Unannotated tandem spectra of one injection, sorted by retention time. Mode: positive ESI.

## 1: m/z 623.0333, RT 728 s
S, >30%: 115.0883, 169.0084, 216.9274, 230.9637, 264.2710, 282.2831, 289.9323, 316.9771, 329.9652, 331.9614, 340.3661, 347.9700, 393.9650, 431.3523, 444.3170, 455.9878, 478.0023, 540.0095, 558.0320, 588.7058, 612.7044, 619.5995, 620.3695, 620.4217, 620.5876, 621.3655, 621.4199, 623.0333

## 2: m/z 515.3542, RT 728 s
S, >30%: 515.3589 | M, 10-30%: 90.9764, 123.0103, 133.9310, 142.9391, 180.8804, 209.1203, 212.1003, 256.2670, 283.2655, 294.8064, 308.8105, 318.7847, 345.1686, 469.3154, 470.3154, 512.5178 | W, <10%: 257.2668, 363.7752, 402.3341, 409.9980, 411.2749, 431.2408, 436.9439, 471.8106, 489.8256, 513.3633, 513.4835

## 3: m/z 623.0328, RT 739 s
S, >30%: 268.9838, 393.9685, 394.9812, 455.9894, 457.9820, 475.9977, 476.0641, 477.9904, 540.0159, 558.0161, 579.5865, 619.3697, 619.5992, 621.3678, 623.0297 | M, 10-30%: 111.1160, 123.0521, 140.9566, 208.0235, 227.9583, 264.2320, 340.3623, 351.9750, 397.2898, 413.9709, 600.0553, 600.3231, 619.5073

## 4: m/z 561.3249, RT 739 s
S, >30%: 515.3108, 559.3788, 559.5196, 561.3218 | M, 10-30%: 157.1244, 174.0133, 204.1129, 267.2668, 282.2812, 299.2926, 302.0086, 306.2935, 309.3207, 310.3070, 343.3222, 349.1701, 371.1691, 428.2668, 488.5203, 490.4466, 519.1209, 534.0322, 539.6144, 547.8651, 558.5626, 559.4649, 559.7142 | W, <10%: 205.0626

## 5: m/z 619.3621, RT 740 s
S, >30%: 85.1003, 223.8786, 271.9866, 290.0015, 395.9692, 540.0026, 541.0079, 558.0234, 616.5522, 616.5831, 619.3618 | M, 10-30%: 231.1464, 254.9238, 267.2278, 269.9317, 287.1278, 331.9520, 350.9479, 351.9653, 437.3233, 455.9827, 457.9748, 468.4843, 475.9889, 515.3331, 519.3112, 574.4547, 604.6036

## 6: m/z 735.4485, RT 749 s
S, >30%: 184.0720, 591.5315, 735.4506 | M, 10-30%: 87.0423, 99.0807, 192.9831, 196.0106, 233.1730, 258.2452, 278.1686, 305.1539, 431.0569, 432.1637, 452.7851, 480.3699, 498.4655, 514.1695, 531.5323, 561.5411, 592.5319, 592.6005, 599.4635, 600.6176, 618.3677, 619.5117, 648.4380, 670.3253, 730.5710

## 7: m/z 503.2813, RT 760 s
S, >30%: 503.2852 | M, 10-30%: 115.0729, 122.0768, 200.0669, 227.9877, 234.1548, 241.1014, 265.0623, 266.9882, 302.2928, 313.1511, 353.2242, 399.2484, 413.1338, 429.2559, 457.2826, 458.2787, 461.0332, 474.2948, 501.3486 | W, <10%: 148.9369, 265.2177, 293.1727, 349.1600, 401.2090, 459.2977, 469.6695

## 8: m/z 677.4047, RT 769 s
S, >30%: 677.4059 | M, 10-30%: 157.1224, 162.9107, 175.1616, 279.2775, 291.1205, 292.3020, 394.8990, 435.3480, 461.5626, 517.9907, 567.0242, 573.3705, 605.6419, 632.5020, 658.6432, 660.6548, 675.4761 | W, <10%: 293.3020, 405.0645, 437.2829, 448.9827, 581.3855, 590.9918, 608.8995, 631.4034, 637.0395, 659.6333

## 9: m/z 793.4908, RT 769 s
S, >30%: 793.4918 | M, 10-30%: 102.1012, 109.0987, 120.9680, 123.1201, 143.0906, 184.0749, 191.1074, 203.1276, 216.9288, 234.9677, 265.2371, 298.9839, 311.0230, 323.0388, 360.0790, 387.9655, 390.9544, 486.2616, 551.2125, 560.3272, 651.5308, 668.0380, 670.6071, 740.1403, 787.5920, 790.5270, 791.4551

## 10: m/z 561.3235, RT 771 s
S, >30%: 559.3789, 559.5140, 561.3218 | M, 10-30%: 107.9738, 258.9737, 282.2737, 288.8887, 327.2254, 327.3322, 338.3312, 368.2946, 379.1990, 399.3981, 405.2393, 419.1014, 428.0117, 466.8588, 477.2243, 515.3113, 517.3062, 533.1915, 556.9615, 559.4304, 559.5626 | W, <10%: 281.2934, 345.1515, 559.0558, 559.6717

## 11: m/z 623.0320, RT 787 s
S, >30%: 158.9666, 205.9780, 262.2446, 262.9340, 264.2684, 265.2730, 266.2774, 282.2821, 287.9479, 291.9284, 326.9846, 336.9407, 342.1200, 371.1588, 393.9693, 476.0023, 477.9843, 516.1242, 540.0040, 541.0131, 558.0176, 574.0089, 619.3795, 619.5895, 620.3754, 620.5014, 621.3832, 623.0373

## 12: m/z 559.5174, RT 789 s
S, >30%: 226.9505, 559.5166 | M, 10-30%: 90.9779, 97.0651, 144.1222, 149.9601, 189.0548, 216.9209, 223.9746, 242.2728, 258.9810, 265.0883, 285.8133, 286.8426, 357.1656, 371.1627, 385.3469, 390.6642, 431.0785, 435.9707, 450.9522, 456.9027, 458.2804, 461.2299, 515.3124, 530.9608, 557.5014, 557.5737

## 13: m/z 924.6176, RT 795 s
S, >30%: 162.0775, 591.5378, 922.0146, 923.0120 | M, 10-30%: 164.0062, 204.0851, 256.8184, 256.8836, 313.2741, 314.2715, 334.0893, 518.5977, 550.5739, 560.6291, 575.4943, 581.8992, 588.8151, 592.5327, 641.1862, 680.4680, 684.4719, 689.4893, 754.5138, 776.4971, 793.5286, 796.8920, 906.4251, 922.0905

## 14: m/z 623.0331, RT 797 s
S, >30%: 415.9739, 475.9968, 477.9916, 540.0065, 623.0284 | M, 10-30%: 125.9897, 126.0087, 175.1617, 183.9854, 204.9693, 238.2578, 238.8719, 244.9285, 264.2668, 289.9429, 290.9216, 316.8309, 320.9023, 333.9534, 353.9644, 354.9486, 393.9678, 455.9927, 540.0819, 557.9254, 558.0025, 578.2695, 607.5367

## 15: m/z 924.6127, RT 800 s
S, >30%: 591.5310, 592.5352, 922.0101, 923.0109 | M, 10-30%: 59.9934, 86.0971, 96.9219, 117.9650, 120.1034, 158.9587, 162.0782, 163.0829, 249.1614, 260.8839, 282.9530, 338.1669, 446.6596, 505.1176, 586.1774, 601.1335, 616.5741, 689.6382, 767.3925, 777.5472, 780.5044, 858.3954, 881.4661, 920.4562

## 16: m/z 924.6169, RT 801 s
S, >30%: 922.0034 | M, 10-30%: 162.0765, 353.2908, 591.5331, 592.5394, 923.0158 | W, <10%: 122.8773, 126.0530, 145.9196, 273.9937, 298.9972, 354.3190, 489.8925, 511.8821, 591.3582, 593.5354, 605.6848, 620.2424, 620.5940, 633.6011, 654.2620, 662.4891, 786.5644, 821.0196, 824.7946, 856.6263, 871.6323, 904.7535

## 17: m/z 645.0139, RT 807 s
S, >30%: 168.9768, 188.0747, 208.8347, 247.2360, 311.2615, 376.2812, 377.4543, 387.1555, 413.7725, 414.8488, 460.7943, 478.2208, 502.6780, 502.7895, 514.7745, 526.9874, 531.7715, 533.7123, 536.7844, 551.2359, 552.2117, 556.6584, 562.7816, 567.1473, 589.0123, 604.9964, 622.0123, 623.0290

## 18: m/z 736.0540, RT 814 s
S, >30%: 115.0375, 644.0122 | M, 10-30%: 65.0696, 95.0853, 163.9599, 167.0081, 184.0744, 190.1053, 233.1426, 321.0442, 345.9094, 399.9431, 422.1964, 448.3167, 508.0709, 510.7764, 515.8250, 521.7880, 541.4728, 570.8923, 576.6920, 577.7093, 584.9512, 591.5305, 592.5358, 645.0125, 669.8311, 717.3653

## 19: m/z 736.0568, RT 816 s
S, >30%: 644.0110 | M, 10-30%: 115.0339, 645.0159 | W, <10%: 116.0408, 184.0804, 372.4385, 373.8209, 539.3116, 560.7551, 566.8155, 569.1179, 574.4749, 587.1654, 592.5319, 597.8735, 600.2283, 602.8903, 605.1230, 605.3675, 606.3412, 612.4850, 615.0952, 622.2497, 623.1575, 628.7603, 637.5308, 643.4268, 646.0093

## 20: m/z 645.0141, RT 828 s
S, >30%: 115.0345, 225.9780, 255.9379, 299.8162, 313.9500, 329.9421, 354.6788, 364.3350, 374.9018, 376.7631, 379.0273, 394.3066, 396.3302, 406.9308, 426.8579, 430.4344, 435.2649, 455.8447, 460.7770, 481.8398, 503.8685, 508.3225, 510.3997, 514.2963, 521.9113, 571.8101, 622.0331, 645.0132

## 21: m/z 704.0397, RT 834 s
S, >30%: 644.0108 | M, 10-30%: 571.0071, 645.0130 | W, <10%: 302.8978, 364.9993, 461.7888, 488.8730, 516.8962, 522.2202, 530.7907, 536.2224, 550.8997, 556.7613, 557.9486, 558.7330, 572.2999, 572.7565, 573.8988, 576.7596, 582.2867, 596.7029, 615.5146, 622.0390, 632.2218, 644.1433, 648.0896, 651.8754, 655.0258

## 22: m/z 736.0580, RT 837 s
S, >30%: 644.0137 | M, 10-30%: 115.0371, 377.0188, 380.4299, 402.7831, 471.9637, 506.7641, 528.8461, 535.8727, 550.7784, 564.7637, 605.7841, 610.7942, 627.7215, 628.9323, 632.7213, 643.3011, 645.0210, 645.1124, 646.0215 | W, <10%: 443.1301, 458.8120, 510.2336, 519.1319, 568.8337, 627.8958, 652.2256, 713.9735

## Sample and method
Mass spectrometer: maXis
Run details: run type: blank
Study: CF Strains ASM Media
Tags: Cystic Fibrosis, isolates, pathogen
